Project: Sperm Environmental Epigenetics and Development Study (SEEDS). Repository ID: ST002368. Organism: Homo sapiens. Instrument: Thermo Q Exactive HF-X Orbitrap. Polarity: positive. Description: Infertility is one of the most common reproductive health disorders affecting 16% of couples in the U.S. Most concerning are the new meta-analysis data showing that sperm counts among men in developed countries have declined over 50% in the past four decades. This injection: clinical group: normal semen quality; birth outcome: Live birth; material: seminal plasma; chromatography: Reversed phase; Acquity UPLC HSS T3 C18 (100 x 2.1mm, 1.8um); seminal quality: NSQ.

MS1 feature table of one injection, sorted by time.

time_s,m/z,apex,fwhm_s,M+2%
319,269.222,1.1e6,9,-
321,173.029,1.7e7,15,-
321,139.073,1.3e7,9,-
321,134.997,1.3e7,12,-
321,603.068,1.2e7,5,-
321,140.068,4.0e6,9,-
322,91.039,7.1e6,78,-
322,590.111,2.6e6,5,-
322,590.311,1.8e6,6,-
322,589.910,1.5e6,6,-
322,590.511,1.3e6,5,-
324,661.591,4.4e6,6,-
324,661.340,2.4e6,5,-
325,568.290,2.6e6,6,-
325,701.140,2.3e6,5,-
325,488.261,2.2e6,5,-
325,482.257,1.6e6,6,-
327,648.335,2.2e7,6,-
327,648.535,2.0e7,6,-
327,648.134,1.4e7,6,-
327,540.447,1.3e7,6,-
327,648.736,1.3e7,6,-
327,540.280,9.5e6,6,-
327,648.937,7.5e6,6,-
327,810.167,6.5e6,6,-
327,810.418,5.5e6,6,-
327,95.049,3.5e6,9,-
327,463.384,1.3e6,6,-
327,646.586,1.3e6,6,-
327,463.527,1.2e6,6,-
329,140.068,3.7e6,6,-
330,584.069,1.2e7,5,-
330,583.818,1.0e7,5,-
330,300.180,1.1e6,7,-
332,422.201,2.0e7,6,-
332,646.340,3.6e6,5,-
333,521.778,1.3e7,6,-
333,190.050,1.2e7,6,-
333,522.028,1.1e7,6,-
333,127.087,1.4e6,4,-
334,258.170,1.2e7,4,-
336,120.081,2.8e7,4,-
336,748.125,2.3e7,6,-
336,748.376,1.7e7,6,-
336,166.086,1.1e7,7,-
336,103.054,4.0e6,4,-
337,621.073,2.5e7,6,-
337,497.260,1.8e7,6,-
337,497.060,1.6e7,6,-
337,497.461,1.4e7,6,-
337,132.958,1.3e7,10,-
337,134.997,1.2e7,10,-
337,621.825,1.0e7,6,-
337,166.985,7.5e6,95,-
337,497.661,5.7e6,6,-
337,828.096,4.7e6,6,-
337,828.431,3.0e6,6,-
337,828.765,1.5e6,6,-
337,259.209,1.5e6,12,-
339,434.536,2.1e7,7,-
339,421.306,9.0e6,5,-
339,497.862,2.8e6,6,-
339,136.076,1.8e6,7,-
339,425.234,1.8e6,7,-
342,522.274,4.4e6,6,-
342,430.566,3.5e6,7,-
343,668.599,2.5e6,6,-
343,668.348,2.3e6,6,-
343,522.525,2.0e6,8,-
345,515.031,3.0e6,5,-
345,157.018,2.8e6,11,-
345,634.331,1.2e6,11,-
348,542.276,1.5e7,5,-
348,120.081,1.4e7,8,-
348,543.030,4.2e6,9,-
348,639.083,1.4e6,8,-
349,390.187,2.9e6,5,-
351,134.997,1.1e7,14,-
351,197.129,6.1e6,8,-
351,512.911,4.8e6,6,-
352,670.583,8.5e6,4,-
352,443.882,5.3e6,6,-
352,258.170,5.2e6,8,-
352,305.157,3.0e6,4,-
352,794.555,2.3e6,6,-
354,286.176,7.2e6,10,-
354,694.750,4.3e6,6,-
354,694.349,2.2e6,4,-
354,868.186,2.2e6,4,-
356,120.081,2.7e7,6,-
356,680.687,1.8e7,4,-
356,511.268,1.0e7,4,-
356,308.158,3.8e6,7,-
357,285.121,2.7e7,23,-
357,623.302,2.7e6,10,-
358,628.332,1.3e7,4,-
358,628.081,9.4e6,4,-
358,533.286,8.1e6,4,-
358,502.867,8.0e6,6,-
358,533.036,7.2e6,4,-
